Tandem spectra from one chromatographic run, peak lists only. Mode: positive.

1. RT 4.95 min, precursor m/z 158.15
mass         RA
=========================
97.0079      1
102.0918     27
106.9922     5
125.0026     11
158.1539     100

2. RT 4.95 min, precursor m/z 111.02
mass         RA
=========================
87.0047      18
88.0047      100
91.0547      5
93.0703      6
97.0100      39

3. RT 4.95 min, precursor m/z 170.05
mass         RA
=========================
88.9688      21
118.0386     20
122.1183     20
128.9510     100
138.0332     39
146.9615     29
147.0386     39

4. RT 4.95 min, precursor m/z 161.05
mass         RA
=========================
84.9604      4
105.0339     4
114.9713     5
117.0702     4
129.0279     12
133.0650     8
137.9869     20
138.0332     88
147.0385     100
156.0434     8

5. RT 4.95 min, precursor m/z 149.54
mass         RA
=========================
80.9459      31
91.9756      5
93.0338      5
93.0705      7
98.9564      8
105.0340     6
105.9634     42
116.9665     49
121.0287     85
122.0319     7
129.0283     8
132.9645     6
138.0331     100
139.9826     30
147.0383     92

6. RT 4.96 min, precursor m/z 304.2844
mass         RA
=========================
88.0761      3
118.0864     3
122.0813     15
256.2632     37
286.2743     3
304.2844     100

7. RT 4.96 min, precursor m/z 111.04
mass         RA
=========================
83.0497      6
87.0046      10
88.0047      100
93.0704      5
97.0100      33

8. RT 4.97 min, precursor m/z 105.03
mass         RA
=========================
81.0340      5
95.0497      50
103.0546     2
105.0339     100

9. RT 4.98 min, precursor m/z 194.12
mass         RA
=========================
135.0441     34
141.9703     16
142.9782     2
147.0385     2
152.9623     2
156.9573     1
159.0481     2
166.0860     2
170.9730     25
194.1176     100

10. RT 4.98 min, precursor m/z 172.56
mass         RA
=========================
89.0715      5
90.9038      7
129.0277     13
131.9300     17
138.0332     83
147.0384     100
149.9405     17
150.0143     6
156.0435     8

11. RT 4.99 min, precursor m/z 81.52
mass         RA
=========================
80.0581      4
81.0176      100
81.0453      6
81.0705      77

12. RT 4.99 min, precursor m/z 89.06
mass         RA
=========================
87.0046      100

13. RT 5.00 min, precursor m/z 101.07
mass         RA
=========================
83.0497      100
84.0894      5
89.0026      15
101.0717     19

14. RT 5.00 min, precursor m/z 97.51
mass         RA
=========================
86.0072      100
88.9530      16

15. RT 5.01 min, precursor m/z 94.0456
mass         RA
=========================
80.0349      34
82.0143      100
91.0013      9
94.0416      4

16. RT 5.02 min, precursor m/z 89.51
mass         RA
=========================
87.0045      100

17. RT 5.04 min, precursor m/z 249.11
mass         RA
=========================
150.0675     15
160.1248     8
161.0961     72
249.1096     100

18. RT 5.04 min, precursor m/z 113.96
mass         RA
=========================
90.9482      100
91.0016      7
91.0579      5
96.0813      8
108.9589     9
113.9639     54

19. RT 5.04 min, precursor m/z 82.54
mass         RA
=========================
80.0351      100
82.5375      45

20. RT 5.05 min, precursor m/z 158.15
mass         RA
=========================
97.0079      1
102.0917     23
106.9920     6
111.9688     1
125.0027     8
158.1539     100

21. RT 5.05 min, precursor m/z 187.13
mass         RA
=========================
83.0861      22
84.9605      12
88.0221      100
116.9519     7
118.9680     4
119.9753     5
128.9509     6
129.0556     4
163.9405     4
177.0174     4
187.1264     65

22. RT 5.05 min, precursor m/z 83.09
mass         RA
=========================
80.0349      8
83.0861      100

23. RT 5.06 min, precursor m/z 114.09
mass         RA
=========================
90.9482      44
91.0016      5
91.0578      2
96.0812      5
97.0653      2
108.9584     3
114.0916     100

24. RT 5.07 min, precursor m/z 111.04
mass         RA
=========================
87.0046      15
88.0047      100
93.0703      5
97.0099      33

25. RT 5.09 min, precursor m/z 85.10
mass         RA
=========================
84.9602      100
85.0290      24
85.0516      3
85.0652      12

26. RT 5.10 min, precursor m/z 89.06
mass         RA
=========================
87.0046      100

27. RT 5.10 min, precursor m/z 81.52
mass         RA
=========================
81.0176      100
81.0704      71

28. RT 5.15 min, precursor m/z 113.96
mass         RA
=========================
90.9482      100
91.0017      9
96.0811      9
108.9586     9
113.9639     56

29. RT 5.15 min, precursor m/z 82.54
mass         RA
=========================
80.0350      100
80.0583      23

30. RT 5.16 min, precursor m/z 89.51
mass         RA
=========================
87.0046      100

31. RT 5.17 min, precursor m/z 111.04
mass         RA
=========================
83.0497      4
87.0045      14
88.0047      100
93.0704      5
97.0099      38

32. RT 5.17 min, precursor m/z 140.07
mass         RA
=========================
80.9456      15
98.9560      6
98.9846      2
111.9687     12
114.0892     4
116.9657     37
116.9725     8
129.9790     2
138.0331     4
140.0681     100

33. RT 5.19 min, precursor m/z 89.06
mass         RA
=========================
87.0045      100

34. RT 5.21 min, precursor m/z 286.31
mass         RA
=========================
83.0862      5
83.9357      3
85.1017      43
96.0479      3
97.1014      8
263.1123     4
268.3000     24
270.9669     3
286.3099     100

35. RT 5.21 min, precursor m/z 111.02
mass         RA
=========================
87.0045      15
88.0047      100
93.0704      6
97.0100      36

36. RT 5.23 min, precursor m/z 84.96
mass         RA
=========================
84.9602      100
85.0290      19
85.0513      2
85.0655      8

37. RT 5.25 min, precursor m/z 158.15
mass         RA
=========================
102.0918     29
106.9924     9
125.0027     8
158.1539     100

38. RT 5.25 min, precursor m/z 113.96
mass         RA
=========================
90.9482      100
91.0015      13
96.0810      10
108.9590     9
113.9639     57

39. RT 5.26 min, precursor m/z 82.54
mass         RA
=========================
80.0350      100
80.5354      34

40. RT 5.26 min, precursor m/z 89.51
mass         RA
=========================
87.0046      100

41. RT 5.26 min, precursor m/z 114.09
mass         RA
=========================
90.9482      40
91.0015      5
96.0813      3
108.9585     3
114.0916     100

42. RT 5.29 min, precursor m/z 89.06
mass         RA
=========================
87.0045      100

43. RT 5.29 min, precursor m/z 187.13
mass         RA
=========================
83.0860      19
84.9601      12
88.0221      100
105.9351     7
109.1016     4
116.0015     4
116.9520     12
117.9597     4
119.9752     5
159.0074     5
163.9397     7
187.1261     68

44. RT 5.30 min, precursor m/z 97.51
mass         RA
=========================
86.0070      100
88.9529      7
90.9481      10
95.0119      7

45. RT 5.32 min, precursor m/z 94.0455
mass         RA
=========================
80.0350      24
82.0143      100
83.0152      4

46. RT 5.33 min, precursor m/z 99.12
mass         RA
=========================
81.0704      100
87.0044      33
88.0047      97
90.9482      5
97.0101      35

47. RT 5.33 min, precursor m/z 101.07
mass         RA
=========================
83.0497      100
84.0899      6
89.0026      22
90.0015      4
101.0719     21

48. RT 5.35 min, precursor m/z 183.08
mass         RA
=========================
105.0338     100
113.9639     40
131.9743     7
141.9585     14
159.9690     7
183.0804     28

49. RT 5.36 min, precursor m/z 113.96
mass         RA
=========================
81.9965      7
90.9482      100
91.0016      21
96.0811      14
108.9584     8
113.9639     48

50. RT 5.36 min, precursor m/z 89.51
mass         RA
=========================
87.0045      100

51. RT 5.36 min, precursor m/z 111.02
mass         RA
=========================
87.0047      18
88.0047      100
93.0704      5
97.0099      36

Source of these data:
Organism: Streptomyces albus
Mass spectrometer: Q Exactive
Preparation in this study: Grown on ISP2 agar for 6 days; extracted with butanol or methanol; analysed on a Q Exactive.
Strain: ATCC 21838
Extract: methanol
Medium: ISP2 agar
Time: 6 days
Title: Streptomyces albus ATCC 21838
MassIVE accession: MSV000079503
